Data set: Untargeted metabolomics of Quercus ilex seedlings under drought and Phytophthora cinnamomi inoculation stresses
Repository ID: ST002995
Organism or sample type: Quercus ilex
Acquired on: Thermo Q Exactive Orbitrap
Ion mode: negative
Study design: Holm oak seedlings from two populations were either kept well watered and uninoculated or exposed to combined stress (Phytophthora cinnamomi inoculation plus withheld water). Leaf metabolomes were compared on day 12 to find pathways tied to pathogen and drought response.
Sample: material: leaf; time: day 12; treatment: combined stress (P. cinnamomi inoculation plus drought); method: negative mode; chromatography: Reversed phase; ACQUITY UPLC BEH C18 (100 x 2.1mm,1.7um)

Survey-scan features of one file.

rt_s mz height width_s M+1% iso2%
160 164.0716 3.6e6 7 - -
160 411.0542 9.9e5 4 12 -
160 232.0589 9.2e5 6 - -
160 461.0028 9.0e5 6 25 -
160 381.1302 8.8e5 5 23 -
161 647.2038 9.8e5 4 - -
161 477.1248 9.9e5 5 23 -
162 671.0603 2.0e6 4 70 -
162 865.1983 5.5e6 4 46 15
163 532.0491 2.7e6 4 50 -
163 78.9590 3.8e6 5 - -
164 576.0530 1.9e6 3 56 -
164 538.0556 1.3e6 3 52 -
165 228.0513 2.1e6 8 - -
166 153.0192 8.8e6 7 - -
166 131.0348 1.8e6 6 - -
166 563.1613 1.1e6 3 28 -
167 113.9887 6.3e6 5 - -
167 779.2458 1.8e6 3 35 11
167 100.9335 3.2e6 9 - -
168 419.0595 6.9e6 4 20 3
168 303.0508 4.6e6 6 15 10
168 423.0022 1.3e6 4 26 -
168 341.0430 3.2e6 4 19 31
168 373.0538 2.5e6 5 18 -
168 181.0506 1.6e6 8 11 -
168 611.1403 1.5e6 3 28 7
168 435.1142 9.1e5 3 20 -
168 435.0932 2.6e6 5 23 -
168 405.0824 1.3e6 5 - -
169 78.9590 3.7e6 3 - -
169 421.1351 4.3e6 4 18 4
169 385.1350 3.1e6 4 14 -
170 401.1087 2.6e6 5 20 -
170 112.9823 2.3e6 6 - -
170 112.9896 2.0e6 17 - -
170 473.1067 9.7e5 4 17 -
171 242.0670 1.2e6 5 12 -
171 691.1070 2.2e6 9 34 -
171 112.9817 2.0e6 11 - -
172 782.0605 8.1e5 3 65 -
172 680.1013 1.5e6 8 63 -
172 483.0780 1.7e6 4 23 -
172 591.1144 1.1e6 15 50 -
172 390.1040 9.4e5 6 20 -
173 173.0818 8.0e6 7 8 -
173 295.1032 2.9e6 9 13 -
174 362.1092 8.4e5 5 - -
174 536.0699 8.4e6 4 58 -
174 117.0556 1.5e6 6 - -
175 279.1084 4.2e6 8 11 2
175 143.0348 1.0e6 8 - -
175 377.0853 7.9e5 8 15 -
175 100.9335 2.8e6 2 - -
176 78.9590 4.6e6 9 - -
176 309.1190 2.0e6 7 15 -
176 326.1243 1.2e6 8 - -
177 113.9887 6.5e6 5 - -
178 439.0492 2.2e6 4 18 4
179 423.0336 3.0e6 4 16 -
179 221.9467 9.3e5 55 - -
179 197.0454 9.1e5 10 - -
180 405.1400 1.1e6 5 20 -
180 100.9335 2.7e6 1 - -
180 503.1175 2.5e6 6 19 7
180 261.0073 9.9e5 9 12 -
181 746.0940 2.7e6 4 85 -
182 96.9601 1.8e6 7 - -
183 117.0556 1.2e6 6 - -
183 113.9887 6.5e6 2 - -
183 78.9590 4.3e6 6 - -
183 112.9819 2.0e6 6 - -
184 147.0662 8.7e6 6 - -
184 591.1564 1.4e6 4 27 -
184 633.0731 1.3e6 4 32 8
184 527.0646 2.8e6 4 54 -
186 78.9590 4.6e6 4 - -
186 686.0650 5.3e6 4 68 -
186 735.0538 7.7e5 4 76 -
187 343.1032 8.4e5 10 - -
188 301.0563 5.3e6 11 - -
189 113.9887 5.8e6 2 - -
189 123.0451 9.6e5 4 - -
190 296.0539 7.9e5 10 - -
190 156.0666 4.5e6 7 - -
190 164.9569 7.1e6 50 - -
190 78.9590 4.6e6 5 - -
190 198.0771 3.8e6 10 10 -
192 680.1012 1.4e6 5 85 -
192 156.0666 4.6e6 5 8 -
192 100.9335 2.8e6 2 - -
192 161.0454 3.0e6 401 - -
192 309.1190 2.3e6 10 14 -
192 89.0244 1.3e6 45 - -
192 114.0559 1.0e6 12 - -
192 123.0451 1.1e6 3 10 -
195 100.9335 2.6e6 4 - -
195 174.9560 2.0e6 82 4 -
196 610.0597 1.8e6 4 68 -
198 100.9335 2.4e6 3 - -
